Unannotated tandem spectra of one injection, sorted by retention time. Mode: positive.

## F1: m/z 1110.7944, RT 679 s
{"peak_list": [[158.9621, 15], [226.9519, 59], [227.9583, 6], [243.9443, 8], [268.9737, 6], [269.9838, 5], [276.0836, 5], [294.9389, 13], [352.8760, 6], [362.9188, 59], [363.9364, 5], [408.9515, 5], [430.9096, 100], [472.9046, 5], [498.9035, 31], [566.8125, 6], [566.8801, 31], [568.9100, 5], [634.8752, 8], [702.8672, 20], [770.8355, 13], [838.8521, 5]]}

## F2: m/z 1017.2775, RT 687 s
{"peak_list": [[135.0011, 13], [158.9512, 11], [158.9670, 12], [200.9527, 9], [216.9229, 8], [226.9518, 100], [270.0000, 12], [270.9795, 41], [294.9214, 7], [336.9044, 18], [336.9353, 26], [362.9375, 9], [404.9158, 8], [406.9508, 26], [430.9121, 26], [472.8995, 11], [473.9624, 8], [474.9395, 12], [540.8755, 8], [678.9117, 7], [746.8948, 8], [1017.2807, 42]]}

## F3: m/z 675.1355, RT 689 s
{"peak_list": [[132.9899, 4], [135.0016, 17], [158.9508, 7], [190.0521, 4], [200.9154, 8], [200.9543, 45], [202.9943, 4], [226.9502, 27], [266.1707, 4], [268.9431, 5], [269.9932, 6], [270.9745, 20], [294.9423, 5], [336.8625, 6], [336.9091, 7], [349.0612, 100], [350.0507, 16], [367.0664, 4], [368.0651, 4], [400.9482, 4], [404.9153, 5], [672.6282, 9]]}

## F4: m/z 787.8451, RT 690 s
{"peak_list": [[158.9628, 11], [176.0376, 5], [176.0663, 7], [200.9492, 10], [225.1283, 5], [226.9524, 100], [242.9426, 6], [243.0194, 5], [243.9220, 6], [243.9533, 6], [244.9757, 11], [264.9390, 5], [270.9843, 9], [294.9505, 5], [311.0096, 5], [312.0407, 7], [314.9995, 7], [362.8994, 5], [362.9316, 9], [379.9167, 9], [430.9221, 6], [447.9016, 5]]}

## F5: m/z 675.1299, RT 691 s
{"peak_list": [[121.0420, 3], [134.0108, 4], [135.0018, 10], [158.9675, 12], [200.9175, 10], [200.9530, 31], [226.9528, 14], [249.0326, 3], [264.9860, 4], [266.9550, 3], [270.9776, 19], [336.9127, 8], [348.9604, 6], [348.9939, 11], [349.0568, 100], [350.0372, 9], [350.0659, 18], [671.6078, 7], [672.6215, 3]]}

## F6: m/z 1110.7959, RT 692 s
{"peak_list": [[158.9621, 21], [226.9060, 11], [226.9486, 100], [270.9594, 7], [270.9780, 10], [294.9090, 11], [294.9466, 11], [362.9263, 76], [363.9332, 10], [430.8620, 19], [430.9126, 91], [431.9040, 7], [498.7437, 6], [498.9025, 47], [499.9019, 13], [566.8815, 33], [567.8890, 6], [634.8832, 22], [702.8412, 10], [702.8807, 8], [770.8456, 13], [838.8307, 14]]}

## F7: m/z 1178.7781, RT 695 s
{"peak_list": [[158.9645, 14], [226.9492, 67], [294.9435, 19], [362.8737, 13], [362.9320, 28], [363.9304, 7], [430.9100, 100], [431.9297, 19], [438.1848, 8], [498.8574, 11], [498.8960, 44], [499.9054, 7], [566.7624, 7], [566.8047, 7], [566.8948, 51], [567.8561, 8], [568.8873, 7], [634.8777, 37], [702.8652, 22], [770.8634, 20], [838.8513, 11], [1042.8180, 11]]}

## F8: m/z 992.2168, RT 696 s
{"peak_list": [[134.9967, 3], [158.9642, 6], [226.9484, 17], [243.9246, 2], [312.0420, 2], [362.9154, 6], [430.9159, 5], [447.8984, 3], [583.8818, 2], [987.2138, 5], [987.8874, 2], [988.0093, 3], [988.0586, 4], [988.2144, 54], [988.8975, 2], [988.9390, 3], [989.2168, 100], [990.0616, 5], [990.2182, 79], [992.2066, 19]]}

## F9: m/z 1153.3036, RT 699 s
{"peak_list": [[226.9505, 58], [243.9375, 8], [270.9513, 9], [362.9285, 21], [404.9150, 8], [405.9727, 8], [430.9125, 22], [472.8790, 11], [474.9350, 12], [540.8739, 10], [540.9078, 8], [542.9221, 16], [566.8879, 12], [608.8794, 12], [610.8960, 10], [634.8702, 15], [676.8740, 9], [702.8569, 11], [812.8519, 8], [1151.1725, 14], [1151.3008, 73], [1153.2947, 100]]}

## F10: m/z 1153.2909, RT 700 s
{"peak_list": [[158.9667, 5], [226.9502, 24], [227.9649, 5], [270.9793, 8], [338.9811, 6], [362.9268, 14], [404.9273, 6], [430.8851, 6], [430.9202, 7], [431.0754, 5], [472.9131, 6], [474.9359, 13], [498.8891, 6], [540.8645, 6], [542.9312, 4], [608.8517, 5], [610.9025, 6], [676.8895, 4], [746.8863, 6], [1150.8926, 4], [1151.2877, 85], [1153.2875, 100]]}

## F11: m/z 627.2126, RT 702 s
{"peak_list": [[134.9949, 4], [158.9613, 5], [212.9578, 2], [216.7496, 2], [216.9099, 6], [218.9114, 3], [226.9525, 7], [245.0654, 3], [270.9827, 3], [288.9792, 4], [299.1141, 3], [299.1837, 8], [301.1418, 100], [302.1405, 16], [303.1479, 5], [349.0503, 13], [351.0604, 3], [421.2271, 3], [585.5382, 2]]}

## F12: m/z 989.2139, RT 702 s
{"peak_list": [[135.0017, 4], [226.9496, 50], [227.9553, 4], [231.0359, 4], [243.9431, 8], [245.0783, 3], [294.9236, 5], [301.2018, 4], [310.0037, 4], [312.0285, 7], [359.0486, 5], [362.9192, 13], [430.9128, 7], [447.9047, 6], [509.1475, 4], [566.8930, 3], [634.8852, 3], [768.1926, 4], [987.0076, 4], [987.1172, 17], [987.2177, 100], [989.2126, 81]]}

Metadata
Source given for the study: animalia
Acquired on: maXis
Preparation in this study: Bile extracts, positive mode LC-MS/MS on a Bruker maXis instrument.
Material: bile
Method: positive mode LC-MS/MS, maXis
Study: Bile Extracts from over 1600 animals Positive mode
